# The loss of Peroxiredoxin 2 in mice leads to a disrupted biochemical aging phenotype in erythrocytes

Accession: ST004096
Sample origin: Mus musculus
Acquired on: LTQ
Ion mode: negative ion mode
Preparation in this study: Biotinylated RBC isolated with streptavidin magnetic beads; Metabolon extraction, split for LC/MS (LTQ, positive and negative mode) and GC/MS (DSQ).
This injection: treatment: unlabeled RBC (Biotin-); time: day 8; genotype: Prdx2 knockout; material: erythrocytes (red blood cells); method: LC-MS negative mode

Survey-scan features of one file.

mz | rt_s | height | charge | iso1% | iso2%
299.3 | 290 | 1.1e4 | 1 | 27 | -
334.6 | 290 | 6.4e3 | - | - | -
298.4 | 290 | 3.6e3 | - | - | -
268.4 | 290 | 3.2e3 | - | - | -
372.5 | 290 | 3.0e3 | - | - | -
398.7 | 290 | 2.4e3 | - | - | -
310.3 | 290 | 2.3e3 | - | - | -
480.7 | 290 | 1.9e3 | - | - | -
375.7 | 290 | 1.9e3 | - | - | -
433.8 | 290 | 1.9e3 | - | - | -
510.4 | 290 | 1.7e3 | - | - | -
580.4 | 290 | 1.5e3 | - | - | -
260.6 | 290 | 1.5e3 | - | - | -
354.7 | 291 | 2.9e3 | - | - | -
402.0 | 291 | 1.9e3 | - | - | -
322.8 | 291 | 1.6e3 | - | - | -
416.1 | 291 | 1.5e3 | - | - | -
386.0 | 291 | 1.9e3 | - | - | -
873.3 | 291 | 1.5e3 | 1 | 76 | -
650.5 | 291 | 1.5e3 | - | - | -
345.5 | 292 | 1.2e4 | 1 | 22 | -
238.1 | 292 | 1.0e4 | - | - | -
340.5 | 292 | 3.3e3 | - | - | -
387.6 | 292 | 3.3e3 | - | - | -
476.7 | 292 | 2.8e3 | - | - | -
367.4 | 292 | 2.5e3 | - | - | -
461.3 | 292 | 2.5e3 | - | - | -
586.6 | 292 | 2.4e3 | - | - | -
435.4 | 292 | 2.2e3 | - | - | -
436.8 | 292 | 2.1e3 | - | - | -
419.1 | 292 | 2.0e3 | - | - | -
337.0 | 292 | 2.0e3 | - | - | -
488.9 | 292 | 1.8e3 | - | - | -
366.7 | 292 | 1.7e3 | - | - | -
336.0 | 292 | 1.6e3 | - | - | -
553.6 | 292 | 1.3e3 | - | - | -
344.5 | 292 | 8.8e3 | - | - | -
364.2 | 292 | 7.1e3 | - | - | -
343.5 | 292 | 7.1e3 | - | - | -
342.4 | 292 | 4.1e3 | - | - | -
341.5 | 292 | 3.8e3 | - | - | -
273.1 | 292 | 2.6e3 | - | - | -
338.4 | 292 | 2.4e3 | - | - | -
441.3 | 292 | 2.3e3 | - | - | -
508.4 | 292 | 1.9e3 | - | - | -
845.5 | 292 | 1.7e3 | - | - | -
810.8 | 292 | 1.6e3 | - | - | -
525.0 | 292 | 1.4e3 | - | - | -
326.4 | 293 | 5.0e3 | - | - | -
170.2 | 293 | 4.4e3 | - | - | -
455.6 | 293 | 2.0e3 | - | - | -
572.5 | 293 | 1.9e3 | - | - | -
427.6 | 293 | 1.9e3 | - | - | -
437.9 | 293 | 1.9e3 | - | - | -
523.3 | 293 | 1.9e3 | - | - | -
419.5 | 293 | 1.6e3 | - | - | -
656.2 | 293 | 1.4e3 | - | - | -
286.4 | 293 | 3.7e3 | - | - | -
280.4 | 293 | 3.1e3 | - | - | -
516.3 | 293 | 3.0e3 | - | - | -
502.4 | 293 | 2.5e3 | - | - | -
324.4 | 293 | 2.4e3 | - | - | -
574.0 | 293 | 2.0e3 | - | - | -
362.2 | 293 | 1.8e3 | - | - | -
623.6 | 293 | 1.6e3 | - | - | -
634.5 | 293 | 1.4e3 | - | - | -
332.4 | 293 | 3.6e3 | - | - | -
439.8 | 293 | 3.2e3 | - | - | -
156.2 | 293 | 3.0e3 | - | - | -
517.2 | 293 | 2.3e3 | - | - | -
404.3 | 293 | 2.1e3 | - | - | -
670.3 | 293 | 2.0e3 | - | - | -
448.8 | 293 | 1.8e3 | - | - | -
578.6 | 293 | 1.4e3 | - | - | -
691.7 | 293 | 1.4e3 | - | - | -
373.0 | 294 | 3.4e3 | - | - | -
363.2 | 294 | 2.8e3 | - | - | -
415.2 | 294 | 2.2e3 | - | - | -
460.6 | 294 | 1.9e3 | - | - | -
500.6 | 294 | 1.8e3 | - | - | -
446.0 | 294 | 1.6e3 | - | - | -
574.4 | 294 | 1.5e3 | - | - | -
414.2 | 294 | 1.4e3 | - | - | -
542.6 | 294 | 1.4e3 | - | - | -
709.7 | 294 | 1.9e3 | - | - | -
591.9 | 294 | 1.6e3 | - | - | -
410.3 | 294 | 1.5e3 | - | - | -
462.3 | 295 | 2.8e3 | - | - | -
409.5 | 295 | 2.1e3 | - | - | -
622.3 | 295 | 1.6e3 | - | - | -
686.3 | 295 | 6.7e3 | - | - | -
311.9 | 295 | 4.6e3 | - | - | -
407.2 | 295 | 4.6e3 | - | - | -
764.7 | 295 | 3.7e3 | - | - | -
660.9 | 295 | 3.2e3 | - | - | -
425.9 | 295 | 2.9e3 | - | - | -
570.4 | 295 | 2.7e3 | - | - | -
249.1 | 295 | 2.6e3 | - | - | -
484.5 | 295 | 2.5e3 | - | - | -
852.1 | 295 | 2.4e3 | - | - | -
